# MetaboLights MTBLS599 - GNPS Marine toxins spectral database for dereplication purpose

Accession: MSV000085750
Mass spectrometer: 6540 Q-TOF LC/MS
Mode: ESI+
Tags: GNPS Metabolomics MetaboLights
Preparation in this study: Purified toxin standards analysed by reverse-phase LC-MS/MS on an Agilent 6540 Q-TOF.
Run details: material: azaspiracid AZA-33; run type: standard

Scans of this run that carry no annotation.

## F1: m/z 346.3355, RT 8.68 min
89.0593 (100)
60.0802 (96)
62.9284 (71)
71.0853 (40)
67.0533 (36)
64.9265 (32)
69.0691 (32)
95.0849 (30)
70.0653 (25)
91.0537 (24)
81.0694 (24)
73.0280 (22)
71.0485 (21)
77.0372 (21)
83.0851 (21)
87.0432 (20)
85.1004 (19)
93.0692 (18)

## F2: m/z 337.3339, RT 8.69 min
89.0591 (100)
62.9284 (75)
60.0803 (73)
71.0848 (47)
77.0384 (34)
67.0536 (31)
69.0693 (30)
81.0693 (29)
133.0853 (27)
71.0485 (25)
87.0434 (24)
70.0649 (24)
64.9264 (24)
79.0537 (23)
91.0538 (23)
95.0846 (22)
83.0851 (20)
85.1003 (20)

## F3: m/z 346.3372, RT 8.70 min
89.0594 (100)
60.0802 (80)
62.9286 (76)
95.0849 (37)
70.0647 (34)
69.0696 (34)
77.0380 (34)
67.0532 (33)
71.0849 (31)
81.0694 (30)
64.9268 (27)
91.0536 (26)
83.0849 (26)
79.0534 (24)
87.0430 (23)
73.0283 (23)
133.0853 (22)
71.0486 (21)

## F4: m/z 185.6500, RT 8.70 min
89.0508 (100)
60.0747 (83)
62.9224 (81)
71.0782 (43)
67.0472 (40)
64.9200 (38)
81.0614 (35)
70.0582 (34)
95.0759 (33)
69.0629 (31)
77.0309 (30)
79.0459 (25)
71.0426 (25)
87.0356 (24)
133.0732 (23)
91.0448 (22)
60.0378 (21)
73.0216 (21)

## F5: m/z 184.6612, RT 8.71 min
89.0591 (100)
62.9285 (78)
60.0805 (76)
64.9265 (37)
67.0534 (36)
77.0376 (34)
95.0841 (34)
71.0854 (33)
81.0693 (32)
69.0691 (31)
87.0434 (31)
70.0636 (27)
73.0283 (25)
91.0534 (24)
71.0485 (24)
83.0845 (22)
133.0856 (22)
97.1003 (19)

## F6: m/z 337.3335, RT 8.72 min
89.0591 (100)
60.0803 (84)
62.9283 (83)
71.0845 (38)
64.9267 (38)
81.0691 (36)
77.0377 (36)
67.0533 (35)
73.0276 (35)
70.0653 (33)
91.0537 (33)
79.0532 (32)
69.0692 (32)
95.0845 (30)
87.0434 (29)
133.0871 (26)
71.0494 (25)
83.0853 (24)

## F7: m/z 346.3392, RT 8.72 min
89.0589 (100)
62.9284 (89)
60.0803 (56)
71.0850 (40)
95.0847 (38)
64.9263 (36)
77.0382 (34)
69.0692 (31)
67.0535 (30)
70.0650 (29)
87.0435 (27)
81.0693 (27)
91.0536 (23)
73.0282 (23)
93.0690 (21)
109.0999 (21)
65.0383 (20)
83.0850 (20)

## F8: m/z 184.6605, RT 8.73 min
89.0590 (100)
62.9284 (79)
60.0804 (61)
77.0377 (40)
64.9264 (34)
81.0691 (34)
83.0846 (31)
71.0848 (31)
70.0649 (28)
69.0690 (28)
67.0537 (27)
71.0483 (26)
87.0433 (26)
73.0277 (26)
91.0534 (23)
95.0851 (22)
133.0860 (20)
79.0539 (20)

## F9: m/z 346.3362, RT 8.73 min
89.0588 (100)
62.9285 (85)
60.0801 (39)
71.0852 (33)
81.0694 (33)
133.0854 (29)
67.0541 (29)
95.0852 (29)
64.9262 (28)
91.0539 (27)
77.0380 (25)
71.0484 (25)
69.0695 (23)
87.0437 (22)
70.0646 (20)
83.0847 (19)
79.0535 (18)
73.0281 (18)

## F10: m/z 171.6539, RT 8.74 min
89.0592 (100)
62.9286 (91)
67.0531 (36)
60.0799 (33)
77.0384 (32)
69.0694 (32)
64.9265 (28)
70.0652 (26)
71.0847 (25)
95.0848 (23)
109.1001 (23)
87.0436 (22)
81.0690 (22)
73.0277 (21)
91.0537 (21)
79.0534 (21)
133.0853 (18)
83.0856 (16)

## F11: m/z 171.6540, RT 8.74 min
89.0590 (100)
62.9285 (67)
64.9267 (36)
69.0696 (31)
77.0373 (30)
67.0530 (29)
60.0807 (28)
81.0692 (28)
87.0438 (27)
71.0853 (26)
70.0646 (25)
95.0844 (24)
73.0278 (22)
91.0539 (21)
133.0855 (19)
79.0534 (18)
71.0481 (16)
83.0847 (14)

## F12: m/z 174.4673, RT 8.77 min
62.9229 (100)
89.0512 (78)
64.9208 (44)
71.0786 (36)
67.0475 (31)
77.0313 (29)
91.0452 (25)
60.0745 (24)
70.0584 (22)
87.0356 (20)
73.0209 (18)
81.0615 (18)
95.0759 (17)
133.0729 (17)
69.0632 (16)
79.0462 (16)
90.9688 (16)
84.9519 (13)

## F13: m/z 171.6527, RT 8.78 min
62.9285 (100)
89.0591 (90)
64.9268 (41)
87.0435 (34)
77.0382 (32)
81.0691 (31)
70.0646 (27)
67.0541 (25)
91.0538 (24)
79.0543 (22)
84.9588 (21)
69.0694 (20)
73.0279 (19)
133.0855 (19)
71.0485 (18)
60.0796 (18)
90.9759 (17)
71.0849 (17)

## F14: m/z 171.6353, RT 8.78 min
62.9223 (100)
89.0502 (89)
64.9201 (42)
73.0203 (28)
77.0303 (24)
60.0740 (21)
81.0611 (21)
67.0473 (20)
84.9506 (19)
79.0460 (19)
133.0712 (18)
69.0629 (17)
95.0755 (17)
91.0440 (16)
71.0771 (16)
70.0582 (16)
87.0352 (16)
71.0408 (16)

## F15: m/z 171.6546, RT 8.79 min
62.9286 (100)
89.0593 (54)
64.9264 (41)
70.0647 (23)
84.9591 (22)
73.0281 (22)
87.0434 (21)
77.0376 (21)
133.0852 (17)
95.0843 (16)
67.0538 (15)
91.0536 (15)
71.0846 (13)
79.0539 (12)
80.0512 (12)
69.0698 (11)
60.0798 (11)
85.1010 (11)

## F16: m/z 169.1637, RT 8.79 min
62.9285 (100)
89.0590 (58)
64.9265 (49)
77.0377 (23)
73.0275 (19)
84.9593 (19)
133.0844 (17)
60.0801 (16)
81.0686 (14)
79.0535 (14)
65.0379 (13)
71.0493 (13)
87.0440 (13)
69.0695 (13)
67.0545 (13)
95.0855 (11)
91.0538 (11)
70.0643 (10)

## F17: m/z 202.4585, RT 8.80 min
62.9285 (100)
89.0588 (57)
64.9268 (44)
84.9589 (23)
77.0383 (22)
70.0648 (16)
71.0845 (13)
91.0527 (13)
95.0849 (13)
79.0537 (13)
133.0849 (13)
87.0441 (12)
81.0690 (12)
69.0694 (11)
73.0274 (10)
60.0804 (10)
67.0538 (10)
65.0378 (10)

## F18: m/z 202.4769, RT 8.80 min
62.9285 (100)
89.0590 (49)
64.9270 (44)
84.9590 (20)
77.0381 (16)
87.0440 (13)
70.0646 (12)
91.0531 (12)
133.0849 (10)
73.0280 (10)
79.0537 (10)
71.0853 (9)
67.0534 (9)
140.9162 (9)
95.0847 (8)
72.9365 (8)
81.0689 (7)
60.0803 (7)

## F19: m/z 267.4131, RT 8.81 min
62.9227 (100)
89.0502 (41)
64.9205 (38)
84.9515 (18)
214.8952 (13)
77.0310 (12)
69.0631 (11)
73.0208 (10)
70.0580 (10)
79.0460 (9)
133.0726 (8)
71.0790 (8)
91.0450 (8)
71.0411 (7)
60.0741 (7)
87.0350 (7)
67.0478 (6)
184.0544 (6)

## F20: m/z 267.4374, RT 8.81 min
62.9284 (100)
64.9268 (50)
89.0588 (36)
84.9587 (18)
77.0377 (14)
214.9165 (13)
133.0844 (12)
87.0438 (11)
73.0277 (11)
140.9157 (10)
91.0541 (10)
71.0478 (9)
67.0538 (9)
70.0650 (8)
79.0534 (8)
69.0692 (6)
71.0843 (6)
90.9750 (6)

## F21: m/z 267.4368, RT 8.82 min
62.9285 (100)
64.9267 (42)
89.0591 (38)
84.9594 (20)
77.0378 (17)
214.9168 (16)
87.0429 (10)
133.0848 (10)
67.0529 (9)
140.9161 (9)
80.0519 (8)
73.0279 (8)
65.0383 (8)
72.9362 (7)
70.0650 (6)
105.0676 (6)
60.0804 (6)
71.0854 (5)

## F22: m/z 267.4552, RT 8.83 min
62.9284 (100)
64.9267 (49)
89.0591 (42)
84.9591 (24)
214.9158 (21)
87.0431 (16)
70.0640 (13)
140.9159 (11)
73.0281 (10)
69.0688 (10)
72.9365 (9)
77.0373 (9)
71.0851 (9)
67.0539 (9)
81.0688 (9)
133.0851 (9)
79.0528 (8)
71.0488 (8)

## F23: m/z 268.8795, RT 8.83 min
62.9284 (100)
64.9265 (50)
89.0593 (41)
84.9588 (23)
70.0653 (15)
214.9161 (14)
87.0434 (12)
140.9159 (11)
77.0380 (10)
73.0274 (10)
91.0539 (10)
67.0538 (8)
80.0531 (8)
133.0853 (7)
81.0690 (7)
72.9361 (7)
71.9288 (6)
79.0534 (6)

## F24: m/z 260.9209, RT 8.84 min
62.9285 (100)
89.0592 (38)
64.9266 (38)
84.9591 (27)
214.9161 (16)
72.9362 (10)
140.9156 (10)
87.0430 (9)
73.0277 (8)
133.0846 (8)
91.0535 (8)
67.0533 (7)
77.0381 (7)
71.0477 (6)
70.0646 (6)
96.9263 (5)
71.0859 (5)
79.0537 (5)

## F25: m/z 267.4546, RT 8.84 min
62.9284 (100)
64.9266 (40)
89.0592 (31)
84.9589 (22)
214.9170 (21)
77.0382 (13)
73.0279 (12)
87.0436 (11)
140.9159 (9)
72.9359 (8)
91.0530 (7)
70.0642 (7)
71.0493 (6)
133.0855 (6)
81.0692 (5)
79.0533 (5)
69.0698 (5)
95.0842 (5)

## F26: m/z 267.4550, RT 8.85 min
62.9286 (100)
64.9264 (47)
89.0593 (37)
84.9590 (29)
214.9168 (15)
87.0429 (13)
70.0649 (12)
77.0384 (11)
140.9164 (9)
73.0276 (9)
133.0851 (8)
91.0530 (7)
72.9356 (7)
79.0535 (6)
67.0531 (5)
156.8893 (5)
81.0697 (5)
96.9268 (5)

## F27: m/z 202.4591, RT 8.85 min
62.9285 (100)
64.9265 (43)
89.0591 (31)
84.9587 (18)
87.0431 (12)
133.0853 (11)
73.0275 (11)
91.0528 (10)
140.9155 (9)
77.0376 (8)
70.0648 (8)
72.9365 (7)
71.0838 (6)
81.0692 (6)
79.0540 (5)
67.0532 (5)
71.0483 (5)
65.0375 (4)

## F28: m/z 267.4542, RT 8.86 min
62.9286 (100)
64.9266 (44)
89.0591 (27)
84.9589 (23)
214.9167 (13)
70.0651 (10)
77.0379 (9)
73.0275 (9)
87.0426 (9)
133.0841 (9)
72.9366 (8)
91.0538 (8)
140.9158 (8)
60.0805 (6)
79.0537 (6)
65.0378 (6)
96.9269 (5)
71.9296 (5)

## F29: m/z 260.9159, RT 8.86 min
62.9224 (100)
64.9204 (42)
89.0507 (31)
84.9505 (20)
214.8956 (19)
72.9295 (14)
73.0211 (12)
140.9026 (12)
133.0719 (11)
77.0301 (10)
87.0351 (9)
91.0452 (8)
67.0472 (7)
79.0460 (6)
112.8875 (6)
80.0448 (6)
81.0618 (5)
71.0421 (5)

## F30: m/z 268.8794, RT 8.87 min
62.9286 (100)
64.9267 (43)
89.0591 (24)
84.9590 (19)
214.9156 (13)
73.0287 (13)
77.0375 (10)
87.0431 (8)
133.0844 (8)
140.9153 (8)
91.0538 (7)
72.9364 (7)
67.0539 (5)
65.0376 (5)
70.0653 (5)
170.9258 (5)
95.0839 (5)
96.9271 (5)

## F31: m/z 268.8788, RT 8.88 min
62.9285 (100)
64.9268 (45)
89.0591 (31)
84.9589 (20)
73.0283 (14)
214.9163 (14)
72.9366 (12)
87.0432 (11)
77.0379 (10)
133.0859 (9)
71.0485 (8)
140.9158 (8)
79.0525 (6)
91.0534 (5)
70.0656 (5)
67.0535 (5)
71.0840 (5)
96.9258 (5)

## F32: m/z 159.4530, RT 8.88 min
62.9286 (100)
64.9268 (39)
89.0591 (24)
84.9593 (21)
72.9366 (12)
77.0385 (10)
87.0439 (10)
73.0279 (9)
71.9282 (8)
140.9167 (8)
133.0847 (8)
70.0652 (7)
73.0639 (6)
71.0484 (6)
80.0510 (6)
79.0532 (5)
67.0542 (5)
91.0536 (5)

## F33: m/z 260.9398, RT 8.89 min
62.9284 (100)
64.9264 (35)
89.0589 (29)
84.9593 (19)
214.9165 (14)
133.0848 (8)
87.0435 (8)
72.9368 (8)
91.0530 (7)
79.0533 (6)
77.0381 (6)
73.0284 (6)
71.0844 (5)
69.0694 (5)
140.9161 (4)
112.8993 (4)
71.9291 (4)
159.0648 (4)

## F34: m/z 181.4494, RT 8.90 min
62.9284 (100)
64.9265 (44)
89.0592 (26)
84.9593 (18)
77.0380 (14)
72.9365 (12)
91.0533 (9)
73.0278 (9)
133.0845 (8)
71.9286 (6)
87.0429 (6)
156.8876 (5)
70.0641 (5)
81.0690 (5)
67.0539 (5)
71.0484 (4)
93.0686 (4)
95.0840 (4)

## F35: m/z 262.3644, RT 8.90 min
62.9284 (100)
64.9267 (43)
89.0592 (27)
84.9590 (15)
72.9361 (12)
214.9176 (9)
77.0378 (9)
70.0650 (8)
133.0844 (8)
67.0534 (7)
73.0284 (7)
87.0435 (7)
71.9287 (6)
79.0527 (6)
91.0537 (6)
81.0690 (5)
80.0522 (5)
93.0670 (4)

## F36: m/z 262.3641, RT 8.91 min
62.9284 (100)
64.9266 (39)
89.0589 (23)
84.9583 (20)
77.0382 (9)
214.9161 (9)
72.9365 (8)
87.0439 (8)
73.0281 (7)
133.0845 (7)
67.0538 (7)
91.0542 (6)
70.0651 (6)
81.0695 (6)
140.9168 (6)
80.0545 (5)
93.0686 (4)
69.0683 (4)

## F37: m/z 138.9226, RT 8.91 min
62.9285 (100)
64.9266 (37)
89.0590 (22)
84.9590 (19)
77.0379 (12)
72.9366 (11)
91.0539 (9)
133.0855 (7)
73.0277 (6)
87.0434 (6)
67.0543 (5)
106.0648 (5)
79.0542 (4)
71.9293 (4)
80.0487 (4)
112.8988 (4)
81.0686 (3)
70.0627 (3)

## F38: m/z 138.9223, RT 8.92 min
62.9284 (100)
64.9266 (41)
89.0590 (22)
84.9584 (16)
77.0376 (11)
72.9362 (10)
73.0286 (9)
79.0541 (9)
133.0846 (7)
71.0481 (7)
71.9285 (6)
67.0536 (5)
87.0423 (5)
91.0528 (5)
70.0642 (5)
73.0645 (4)
121.0999 (3)
65.0378 (3)

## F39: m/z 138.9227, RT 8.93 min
62.9284 (100)
64.9268 (44)
89.0585 (22)
84.9594 (19)
72.9364 (8)
133.0848 (8)
77.0378 (7)
87.0434 (6)
91.0537 (6)
67.0530 (5)
71.0848 (5)
73.0286 (5)
80.0524 (5)
79.0534 (5)
71.9282 (4)
70.0649 (4)
69.0330 (4)
65.0380 (4)

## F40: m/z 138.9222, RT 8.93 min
62.9284 (100)
64.9267 (44)
89.0587 (25)
84.9591 (15)
77.0375 (13)
72.9365 (11)
91.0539 (8)
87.0437 (7)
70.0647 (7)
71.0481 (6)
79.0531 (6)
73.0272 (6)
67.0535 (5)
71.9274 (5)
133.0869 (5)
65.0376 (4)
81.0677 (4)
123.0788 (4)

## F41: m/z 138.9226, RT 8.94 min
62.9285 (100)
64.9268 (44)
89.0594 (22)
77.0375 (13)
84.9594 (10)
72.9355 (9)
73.0280 (8)
91.0536 (7)
65.0385 (6)
71.0480 (6)
87.0442 (5)
133.0848 (5)
67.0527 (5)
79.0524 (5)
69.0685 (5)
112.8982 (5)
70.0642 (4)
81.0683 (4)

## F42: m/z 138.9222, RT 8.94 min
62.9284 (100)
64.9267 (44)
89.0592 (19)
84.9591 (15)
77.0379 (10)
72.9359 (8)
70.0638 (6)
91.0545 (6)
87.0426 (5)
73.0257 (5)
79.0538 (5)
78.0450 (4)
133.0846 (4)
80.0536 (4)
106.0641 (4)
67.0534 (4)
71.9291 (3)
81.0675 (3)

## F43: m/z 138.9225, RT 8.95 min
62.9285 (100)
64.9267 (42)
89.0588 (20)
84.9593 (13)
72.9363 (12)
77.0379 (10)
67.0542 (8)
91.0527 (6)
69.0691 (6)
73.0274 (6)
87.0446 (6)
70.0645 (5)
80.0496 (5)
71.0846 (5)
133.0852 (4)
71.9284 (4)
71.0486 (4)
79.0540 (3)

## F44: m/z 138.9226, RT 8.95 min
62.9285 (100)
64.9265 (49)
89.0588 (20)
77.0387 (13)
84.9591 (11)
72.9369 (11)
73.0274 (8)
87.0434 (7)
71.0490 (6)
71.9290 (5)
65.0379 (5)
80.0527 (5)
91.0539 (5)
90.9755 (5)
79.0534 (4)
67.0533 (4)
133.0852 (4)
81.0685 (4)

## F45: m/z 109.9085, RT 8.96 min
62.9283 (100)
64.9265 (44)
89.0591 (18)
77.0380 (12)
84.9590 (11)
72.9360 (8)
73.0271 (7)
91.0535 (7)
79.0528 (5)
67.0531 (5)
93.0687 (5)
70.0650 (5)
80.0535 (4)
71.9277 (4)
69.0695 (4)
87.0431 (4)
81.0683 (4)
65.0375 (4)

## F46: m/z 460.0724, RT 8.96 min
62.9284 (100)
64.9269 (43)
89.0591 (17)
84.9587 (11)
72.9359 (10)
77.0382 (9)
73.0285 (8)
87.0429 (8)
133.0842 (7)
80.0500 (6)
71.0488 (6)
91.0532 (6)
90.9762 (5)
67.0540 (5)
65.0376 (4)
70.0652 (4)
71.0848 (4)
79.0540 (4)

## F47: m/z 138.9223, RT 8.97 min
62.9285 (100)
64.9267 (41)
89.0587 (16)
77.0383 (14)
84.9589 (13)
72.9362 (8)
65.0381 (7)
91.0546 (5)
80.0501 (5)
67.0530 (5)
73.0280 (5)
70.0651 (5)
87.0429 (4)
133.0856 (4)
123.0810 (4)
67.9350 (4)
93.0679 (4)
71.0492 (3)

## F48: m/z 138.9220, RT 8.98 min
62.9285 (100)
64.9269 (41)
89.0590 (15)
84.9595 (13)
77.0380 (11)
72.9365 (10)
67.0530 (6)
70.0642 (5)
71.0481 (5)
87.0428 (5)
73.0267 (4)
79.0534 (4)
72.0804 (4)
80.0529 (4)
71.9287 (4)
71.0850 (3)
91.0535 (3)
65.0378 (3)

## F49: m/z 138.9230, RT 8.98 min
62.9285 (100)
64.9266 (41)
84.9590 (11)
89.0597 (11)
77.0380 (8)
72.9368 (8)
70.0651 (8)
73.0277 (7)
79.0531 (6)
87.0423 (6)
81.0695 (5)
65.0378 (5)
91.0541 (5)
67.0528 (5)
80.0502 (4)
71.9286 (4)
133.0858 (3)

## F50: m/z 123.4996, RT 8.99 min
62.9286 (100)
64.9266 (45)
89.0593 (17)
77.0375 (12)
72.9366 (10)
73.0282 (10)
84.9594 (9)
65.0379 (7)
81.0696 (6)
94.0630 (6)
79.0528 (6)
67.0532 (6)
71.0484 (5)
91.0532 (5)
90.9763 (5)
87.0423 (4)
80.0498 (4)
70.0649 (3)

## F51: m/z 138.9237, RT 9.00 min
62.9285 (100)
64.9266 (42)
89.0586 (11)
77.0385 (10)
72.9363 (9)
84.9593 (8)
91.0527 (6)
73.0276 (5)
65.0382 (4)
79.0542 (4)
90.9751 (3)
71.9291 (3)
87.0446 (3)
69.0703 (3)
81.0699 (3)

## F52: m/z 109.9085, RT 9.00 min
62.9285 (100)
64.9263 (33)
89.0589 (13)
77.0381 (13)
72.9368 (8)
84.9586 (8)
91.0527 (7)
67.0533 (6)
90.9765 (6)
70.0646 (6)
87.0445 (5)
71.0474 (5)
73.0275 (5)
79.0530 (5)
67.9340 (5)
68.0488 (4)
69.0695 (4)
81.0680 (4)

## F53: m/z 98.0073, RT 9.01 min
62.9285 (100)
64.9270 (48)
89.0586 (16)
77.0374 (12)
91.0543 (8)
84.9588 (7)
79.0533 (7)
72.9362 (7)
87.0429 (7)
90.9753 (6)
73.0282 (6)
71.9290 (5)
69.0689 (5)
67.0533 (5)
65.0376 (4)
93.0565 (4)
70.0638 (4)
81.0686 (4)

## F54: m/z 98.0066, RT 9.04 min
62.9286 (100)
64.9266 (44)
77.0381 (15)
72.9371 (9)
89.0584 (7)
91.0539 (7)
79.0528 (7)
70.0643 (6)
71.0485 (6)
65.0376 (5)
90.9762 (5)
67.0539 (5)
84.9580 (5)
87.0432 (4)
81.0687 (4)
71.9286 (4)

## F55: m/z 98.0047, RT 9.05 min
62.9284 (100)
64.9268 (46)
77.0377 (15)
84.9593 (10)
72.9366 (10)
91.0537 (9)
79.0532 (8)
71.0482 (7)
90.9748 (7)
65.0380 (6)
89.0591 (6)
73.0281 (4)
67.0527 (4)

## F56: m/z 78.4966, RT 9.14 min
62.9283 (100)
64.9267 (37)
72.9362 (5)
67.0532 (5)
67.9333 (4)

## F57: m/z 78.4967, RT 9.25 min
62.9284 (100)
64.9267 (41)
72.9365 (8)
71.9287 (5)
65.0384 (4)

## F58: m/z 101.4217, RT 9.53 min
62.9284 (100)
64.9265 (42)
77.0376 (15)
90.9758 (12)
84.9589 (8)
91.0540 (7)
96.9228 (5)
67.0526 (4)

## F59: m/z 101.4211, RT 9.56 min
62.9283 (100)
64.9267 (53)
77.0378 (14)
65.0367 (9)
90.9758 (8)
70.0659 (7)
67.0524 (6)
80.9479 (5)

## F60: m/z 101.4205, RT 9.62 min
62.9284 (100)
64.9267 (43)
77.0381 (16)
67.0533 (11)
90.9761 (7)
91.0535 (7)
84.9584 (7)
79.0536 (6)
89.0570 (5)
80.9484 (5)
